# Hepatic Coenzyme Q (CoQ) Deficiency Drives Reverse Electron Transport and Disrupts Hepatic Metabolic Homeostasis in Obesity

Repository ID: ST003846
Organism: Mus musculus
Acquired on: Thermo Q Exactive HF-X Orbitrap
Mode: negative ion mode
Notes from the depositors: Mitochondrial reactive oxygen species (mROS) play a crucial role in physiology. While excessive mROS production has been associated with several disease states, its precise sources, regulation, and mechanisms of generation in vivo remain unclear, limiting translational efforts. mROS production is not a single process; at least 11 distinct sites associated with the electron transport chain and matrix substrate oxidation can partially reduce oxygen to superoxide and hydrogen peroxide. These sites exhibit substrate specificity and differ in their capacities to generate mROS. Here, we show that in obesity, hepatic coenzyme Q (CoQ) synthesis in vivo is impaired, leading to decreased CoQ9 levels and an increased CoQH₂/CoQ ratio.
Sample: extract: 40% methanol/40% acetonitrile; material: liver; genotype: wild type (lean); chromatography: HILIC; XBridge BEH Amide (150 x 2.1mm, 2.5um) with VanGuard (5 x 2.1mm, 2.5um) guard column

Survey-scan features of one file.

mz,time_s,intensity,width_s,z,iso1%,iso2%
256.092,480,2.0e4,9,-,-,-
368.977,480,2.0e4,22,-,-,-
153.029,480,2.0e4,15,-,-,-
114.020,480,2.0e4,14,-,-,-
334.897,480,1.9e4,22,-,-,-
220.945,480,1.8e4,24,-,-,-
213.050,480,1.7e4,15,-,-,-
434.949,480,1.6e4,21,-,-,-
158.911,481,1.3e5,27,-,-,-
270.943,481,1.0e5,24,-,-,-
162.960,481,9.2e4,24,-,-,-
188.940,481,8.3e4,24,-,-,-
310.935,481,4.7e4,23,-,-,-
352.946,481,4.6e4,24,-,-,-
280.957,481,4.5e4,24,-,-,-
376.907,481,2.5e4,21,-,-,-
267.073,481,2.5e4,10,-,-,-
263.013,481,2.5e4,26,-,-,-
370.890,481,2.0e4,21,-,-,-
254.961,481,1.6e4,27,-,-,-
286.917,481,1.5e4,40,-,-,-
572.081,483,2.7e4,10,-,-,-
268.096,483,1.9e4,9,-,-,-
347.076,483,1.8e4,9,-,-,-
228.932,486,7.1e4,23,-,-,-
144.976,486,3.1e4,15,-,-,-
264.926,486,2.2e4,23,-,-,-
174.041,487,9.9e4,9,-,-,-
392.939,487,1.8e4,22,-,-,-
345.016,487,1.6e4,23,-,-,-
784.153,489,6.3e4,7,1,28,-
391.572,489,4.0e4,9,-,-,-
288.146,489,2.0e4,7,-,-,-
169.012,489,1.8e4,13,-,-,-
116.036,490,4.5e4,9,-,-,-
138.020,490,3.1e4,15,-,-,-
182.010,490,3.0e4,10,-,-,-
76.970,491,1.8e5,59,-,-,-
156.031,491,1.4e5,8,1,7,-
246.982,491,1.2e5,24,-,-,-
173.958,491,8.0e4,26,-,-,-
232.925,491,7.2e4,18,-,-,-
272.884,491,4.8e4,10,-,-,-
362.960,491,3.4e4,23,-,-,-
304.918,491,2.7e4,23,-,-,-
276.875,491,2.2e4,9,-,-,-
274.879,491,1.9e4,10,-,-,-
112.041,491,1.8e4,12,-,-,-
444.964,491,1.8e4,22,-,-,-
146.966,493,2.4e4,8,-,-,-
307.115,493,1.8e4,6,-,-,-
352.857,493,1.5e4,10,-,-,-
317.923,495,3.0e4,15,-,-,-
313.985,495,2.3e4,8,-,-,-
372.027,495,1.9e4,8,-,-,-
173.057,495,1.9e4,6,-,-,-
395.988,495,1.5e4,12,-,-,-
417.572,496,4.8e4,7,-,-,-
231.024,496,4.7e4,6,-,-,-
284.007,496,4.0e4,8,-,-,-
181.917,496,3.2e4,16,-,-,-
202.004,496,2.5e4,8,-,-,-
448.013,496,1.6e4,9,-,-,-
441.048,496,1.5e4,5,-,-,-
359.045,497,1.7e5,6,-,-,-
243.945,497,1.4e5,5,-,-,-
353.028,497,1.1e5,6,-,-,-
331.047,497,8.7e4,5,-,-,-
147.043,497,8.3e4,6,-,-,-
326.017,497,6.8e4,8,-,-,-
290.024,497,6.7e4,9,-,-,-
245.943,497,6.7e4,5,-,-,-
221.984,497,6.4e4,5,-,-,-
320.012,497,4.3e4,5,-,-,-
245.971,497,3.9e4,5,-,-,-
399.038,497,3.5e4,6,-,-,-
273.992,497,3.5e4,8,-,-,-
435.032,497,3.3e4,5,-,-,-
223.982,497,3.1e4,5,-,-,-
198.054,497,2.9e4,5,-,-,-
261.987,497,2.7e4,5,-,-,-
366.010,497,2.7e4,9,-,-,-
182.922,497,2.7e4,25,-,-,-
140.925,497,2.4e4,11,-,-,-
247.940,497,2.0e4,5,-,-,-
393.021,497,2.0e4,5,-,-,-
141.109,497,1.8e4,9,-,-,-
208.021,497,1.8e4,6,-,-,-
266.005,497,1.8e4,8,-,-,-
475.024,497,1.5e4,5,-,-,-
517.034,497,1.5e4,5,-,-,-
664.118,498,1.8e5,5,-,-,-
138.860,498,1.3e5,8,-,-,-
174.052,498,6.2e4,5,-,-,-
225.062,498,6.1e4,5,-,-,-
236.759,498,5.9e4,8,-,-,-
332.034,498,5.4e4,8,-,-,-
178.816,498,3.8e4,13,-,-,-
176.818,498,3.7e4,8,-,-,-
408.021,498,3.4e4,8,-,-,-
355.996,498,3.2e4,9,-,-,-
273.892,498,2.6e4,10,-,-,-
234.872,498,2.1e4,6,-,-,-
239.970,498,1.9e4,9,-,-,-
238.871,498,1.8e4,11,-,-,-
181.940,498,1.6e4,35,-,-,-
431.982,498,1.6e4,9,-,-,-
180.813,498,1.5e4,12,-,-,-
218.067,500,1.5e5,7,-,-,-
310.102,500,8.1e4,7,-,-,-
255.881,500,1.5e4,11,-,-,-
335.075,501,4.1e4,6,-,-,-
71.014,503,1.1e5,5,-,-,-
208.075,503,2.6e4,5,-,-,-
232.911,504,1.1e5,7,-,-,-
237.000,504,1.0e5,7,-,-,-
154.997,504,7.7e4,7,-,-,-
72.993,504,6.3e4,7,-,-,-
230.983,504,5.1e4,7,-,-,-
312.986,504,3.6e4,7,-,-,-
388.949,504,3.3e4,7,-,-,-
276.992,504,2.9e4,7,-,-,-
234.908,504,2.7e4,7,-,-,-
390.944,504,2.2e4,7,-,-,-
319.003,504,1.9e4,6,-,-,-
161.007,504,1.7e4,8,-,-,-
334.968,504,1.6e4,7,-,-,-
215.937,505,9.4e4,10,-,-,-
421.002,505,3.9e4,32,-,-,-
132.636,505,3.5e4,6,-,-,-
141.048,505,3.4e4,50,-,-,-
231.099,505,3.1e4,4,-,-,-
215.018,505,2.9e4,7,-,-,-
133.395,505,2.8e4,6,-,-,-
332.982,505,2.8e4,10,-,-,-
463.013,505,2.6e4,32,-,-,-
392.939,505,2.5e4,12,-,-,-
410.988,505,1.9e4,29,-,-,-
202.027,505,1.9e4,58,-,-,-
204.914,505,1.7e4,9,-,-,-
286.917,505,1.6e4,29,-,-,-
178.986,505,1.5e4,14,-,-,-
321.844,505,1.5e4,8,-,-,-
246.982,506,1.3e5,35,1,8,-
270.943,506,8.6e4,32,-,-,-
322.968,506,8.3e4,39,-,-,-
162.960,506,7.5e4,35,-,-,-
133.098,506,6.1e4,8,-,-,-
188.940,506,5.3e4,35,-,-,-
310.935,506,4.9e4,32,-,-,-
404.971,506,4.9e4,32,-,-,-
346.929,506,4.5e4,33,-,-,-
352.946,506,3.4e4,32,-,-,-
345.016,506,3.1e4,33,-,-,-
386.922,506,2.9e4,30,-,-,-
368.977,506,2.8e4,30,-,-,-
144.976,506,2.3e4,30,-,-,-
468.925,506,2.0e4,11,-,-,-
204.971,508,1.7e5,35,-,-,-
254.992,508,3.2e4,6,-,-,-
263.013,508,3.1e4,35,-,-,-
428.932,508,3.1e4,14,-,-,-
196.902,508,3.0e4,8,-,-,-
486.974,508,2.9e4,30,-,-,-
304.918,508,2.8e4,32,-,-,-
444.963,508,2.6e4,30,-,-,-
273.039,508,2.6e4,6,-,-,-
294.904,508,2.1e4,32,-,-,-
510.935,508,1.9e4,30,-,-,-
220.945,508,1.5e4,33,-,-,-
286.974,509,7.3e4,32,-,-,-
328.985,509,4.7e4,33,-,-,-
305.024,509,4.0e4,33,-,-,-
376.907,509,2.5e4,11,-,-,-
116.973,509,2.4e4,33,-,-,-
370.890,509,1.9e4,12,-,-,-
274.879,509,1.6e4,9,-,-,-
568.978,509,1.6e4,27,-,-,-
133.042,511,5.3e4,12,-,-,-
417.083,512,7.6e4,7,-,-,-
140.987,512,3.4e4,20,-,-,-
333.060,512,2.7e4,8,-,-,-
351.057,513,8.9e4,5,-,-,-
182.044,513,4.1e4,5,-,-,-
373.039,513,3.6e4,5,-,-,-
269.991,513,1.8e4,9,-,-,-
142.051,513,1.7e4,5,-,-,-
177.041,513,1.7e4,8,-,-,-
141.078,513,1.6e4,23,-,-,-
239.115,513,1.6e4,5,-,-,-
116.072,513,1.6e4,7,-,-,-
154.012,515,1.6e5,11,-,-,-
214.034,515,6.1e4,9,-,-,-
248.969,515,5.3e4,11,-,-,-
312.002,515,4.8e4,12,-,-,-
318.019,515,3.2e4,11,-,-,-
114.020,515,3.0e4,11,-,-,-
394.005,515,2.7e4,12,-,-,-
163.978,515,2.6e4,8,-,-,-
187.988,515,1.9e4,7,-,-,-
309.032,515,1.8e4,8,-,-,-
287.050,515,1.7e4,8,-,-,-
236.016,516,1.7e5,11,1,5,-
114.921,516,1.6e5,18,-,-,-
236.759,516,1.3e5,11,-,-,-
114.920,516,1.1e5,16,-,-,-
229.999,516,9.2e4,9,-,-,-
232.979,516,8.2e4,39,-,-,-
200.057,516,7.8e4,6,-,-,-
276.008,516,5.3e4,11,-,-,-
116.918,516,5.3e4,18,-,-,-
214.799,516,3.6e4,11,-,-,-
212.801,516,3.4e4,12,-,-,-
71.014,516,2.9e4,43,-,-,-
300.010,516,2.8e4,32,-,-,-
329.975,516,2.6e4,9,-,-,-
238.757,516,2.4e4,9,-,-,-
259.977,516,2.3e4,11,-,-,-
358.011,516,2.0e4,11,-,-,-
341.980,516,2.0e4,14,-,-,-
192.879,516,2.0e4,25,-,-,-
140.956,516,1.9e4,22,-,-,-
351.995,516,1.9e4,9,-,-,-
182.922,516,1.9e4,9,-,-,-
417.966,516,1.8e4,9,-,-,-
254.811,516,1.7e4,16,-,-,-
331.014,516,1.7e4,7,-,-,-
476.008,516,1.6e4,7,-,-,-
411.978,516,1.6e4,9,-,-,-
229.929,516,1.5e4,6,-,-,-
116.899,518,2.4e4,14,-,-,-
216.796,518,1.7e4,12,-,-,-
225.100,519,3.1e4,6,-,-,-
159.887,519,2.4e4,17,-,-,-
110.985,520,1.5e5,7,-,-,-
78.959,520,1.3e5,7,-,-,-
173.958,520,1.2e5,36,1,12,-
116.900,520,3.6e4,15,-,-,-
181.917,520,3.3e4,17,-,-,-
256.809,520,1.9e4,12,-,-,-
256.996,521,1.2e5,47,1,8,-
304.061,521,9.4e4,42,1,13,-
338.999,521,7.6e4,39,1,9,-
381.010,521,7.0e4,35,1,13,-
362.960,521,5.2e4,33,-,-,-
280.957,521,5.2e4,39,-,-,-
374.993,521,3.6e4,43,-,-,-
192.989,521,2.7e4,6,-,-,-
216.924,521,2.6e4,23,-,-,-
264.926,521,1.8e4,18,-,-,-
387.027,521,1.7e4,17,-,-,-
414.985,521,1.5e4,40,-,-,-
452.893,521,1.5e4,12,-,-,-
296.974,521,1.5e4,6,-,-,-
140.986,523,3.3e4,26,-,-,-
203.023,523,1.8e4,67,-,-,-
146.966,523,1.7e4,15,-,-,-
434.949,523,1.5e4,30,-,-,-
182.922,523,1.5e4,11,-,-,-
247.094,526,2.9e4,4,-,-,-
258.039,529,5.1e4,7,-,-,-
558.065,530,1.1e5,7,-,-,-
404.058,530,6.8e4,7,-,-,-
808.121,530,2.0e4,6,-,-,-
185.057,531,9.9e4,7,-,-,-
225.050,531,4.8e4,7,-,-,-
128.036,531,4.7e4,13,-,-,-
357.104,533,8.8e4,14,1,15,-
307.115,533,6.7e4,8,-,-,-
321.131,533,1.5e4,8,-,-,-
368.038,534,1.7e5,6,1,11,-
510.063,534,1.2e5,6,-,-,-
347.054,534,1.1e5,6,-,-,-
504.046,534,9.4e4,6,-,-,-
134.047,534,8.1e4,9,-,-,-
450.041,534,7.5e4,6,-,-,-
532.044,534,7.0e4,6,-,-,-
715.103,534,5.5e4,6,-,-,-
608.031,534,5.0e4,6,-,-,-
219.008,534,4.8e4,52,-,-,-
526.027,534,4.7e4,6,-,-,-
444.024,534,4.2e4,7,-,-,-
424.034,534,3.7e4,4,-,-,-
586.049,534,3.5e4,6,-,-,-
614.048,534,2.9e4,6,-,-,-
218.999,534,2.8e4,51,-,-,-
690.036,534,2.5e4,6,-,-,-
208.935,534,2.2e4,20,-,-,-
472.024,534,2.0e4,6,-,-,-
198.898,534,1.8e4,9,-,-,-
466.006,534,1.8e4,7,-,-,-
276.875,534,1.7e4,12,-,-,-
372.865,534,1.5e4,7,-,-,-
343.070,536,3.0e4,14,-,-,-
154.063,537,3.5e4,6,-,-,-
90.972,539,1.0e5,43,-,-,-
517.056,539,6.9e4,7,-,-,-
187.098,539,3.2e4,13,-,-,-
175.996,539,3.1e4,68,-,-,-
235.954,539,2.3e4,16,-,-,-
313.931,539,1.9e4,14,-,-,-
251.961,539,1.6e4,6,-,-,-
192.989,540,1.8e5,6,-,-,-
268.974,540,1.6e5,6,-,-,-
365.002,540,1.4e5,6,-,-,-
136.863,540,1.2e5,11,-,-,-
212.963,540,1.1e5,6,-,-,-
335.013,540,1.1e5,7,-,-,-
328.996,540,1.1e5,6,-,-,-
134.866,540,1.1e5,14,-,-,-
290.956,540,9.9e4,6,-,-,-
274.992,540,9.8e4,7,-,-,-
350.978,540,8.6e4,6,-,-,-
356.995,540,8.4e4,9,-,-,-
272.884,540,8.4e4,23,-,-,-
118.942,540,8.0e4,7,-,-,-
98.956,540,7.8e4,6,-,-,-
270.932,540,7.7e4,4,-,-,-
158.911,540,7.0e4,7,-,-,-
200.945,540,6.1e4,7,-,-,-
432.981,540,5.7e4,6,-,-,-
386.984,540,5.4e4,6,-,-,-
484.952,540,4.6e4,6,-,-,-
312.938,540,4.6e4,6,-,-,-
268.905,540,3.3e4,4,-,-,-
254.950,540,3.0e4,6,-,-,-
194.928,540,3.0e4,6,-,-,-
344.972,540,2.9e4,6,-,-,-
537.016,540,2.8e4,7,-,-,-
276.932,540,2.6e4,12,-,-,-
408.966,540,2.6e4,6,-,-,-
296.974,540,2.5e4,6,-,-,-
438.998,540,2.2e4,6,-,-,-
178.963,540,2.2e4,7,-,-,-
378.977,540,2.0e4,6,-,-,-
219.063,540,1.8e4,7,-,-,-
514.984,540,1.7e4,6,-,-,-
282.949,540,1.7e4,7,-,-,-
196.905,540,1.6e4,7,-,-,-
121.030,541,1.6e5,75,-,-,-
232.925,541,1.4e5,32,-,-,-
168.991,541,6.2e4,8,-,-,-
343.092,541,4.4e4,8,-,-,-
485.995,541,2.1e4,14,-,-,-
165.020,543,1.2e5,8,-,-,-
135.030,544,3.4e4,17,-,-,-
175.062,544,2.4e4,12,-,-,-
425.569,544,2.1e4,5,-,-,-
644.039,544,1.7e4,9,-,-,-
308.099,544,1.6e4,7,-,-,-
157.051,544,1.5e4,57,-,-,-
744.107,545,1.6e5,5,1,32,-
684.086,545,1.5e5,5,1,23,-
390.920,545,1.5e5,4,-,-,-
270.932,545,1.3e5,4,-,-,-
562.036,545,9.1e4,10,-,-,-
191.020,545,8.4e4,11,-,-,-
388.924,545,6.0e4,5,-,-,-
330.953,545,5.8e4,5,-,-,-
760.072,545,4.5e4,7,-,-,-
328.957,545,4.3e4,5,-,-,-
724.078,545,4.0e4,5,-,-,-
758.093,545,3.2e4,5,-,-,-
784.101,545,2.1e4,7,-,-,-
320.056,545,1.9e4,11,-,-,-
173.046,545,1.7e4,18,-,-,-
425.081,545,1.6e4,13,-,-,-
158.993,547,1.5e5,10,-,-,-
276.875,547,1.5e5,7,-,-,-
158.939,547,1.4e5,8,-,-,-
99.972,547,1.3e5,10,-,-,-
645.080,547,1.2e5,5,-,-,-
258.918,547,1.1e5,8,-,-,-
298.879,547,1.1e5,7,-,-,-
242.904,547,9.9e4,5,-,-,-
260.914,547,9.6e4,5,-,-,-
78.966,547,9.3e4,11,-,-,-
156.998,547,9.0e4,11,-,-,-
145.051,547,7.0e4,12,-,-,-
181.940,547,6.8e4,7,-,-,-
650.039,547,6.7e4,5,-,-,-
388.948,547,6.2e4,5,-,-,-
300.875,547,6.1e4,5,-,-,-
200.893,547,5.9e4,7,-,-,-
290.904,547,5.9e4,7,-,-,-
322.877,547,5.6e4,5,-,-,-
380.848,547,5.5e4,7,-,-,-
182.938,547,4.5e4,13,-,-,-
262.910,547,4.4e4,5,-,-,-
284.915,547,4.1e4,5,-,-,-
292.900,547,4.1e4,8,-,-,-
198.897,547,4.0e4,8,-,-,-
704.044,547,3.8e4,5,-,-,-
354.852,547,3.7e4,8,-,-,-
351.518,547,3.6e4,5,-,-,-
160.935,547,3.2e4,7,-,-,-
390.945,547,3.1e4,5,-,-,-
726.025,547,2.6e4,5,-,-,-
278.871,547,2.6e4,5,-,-,-
337.850,547,2.5e4,7,-,-,-
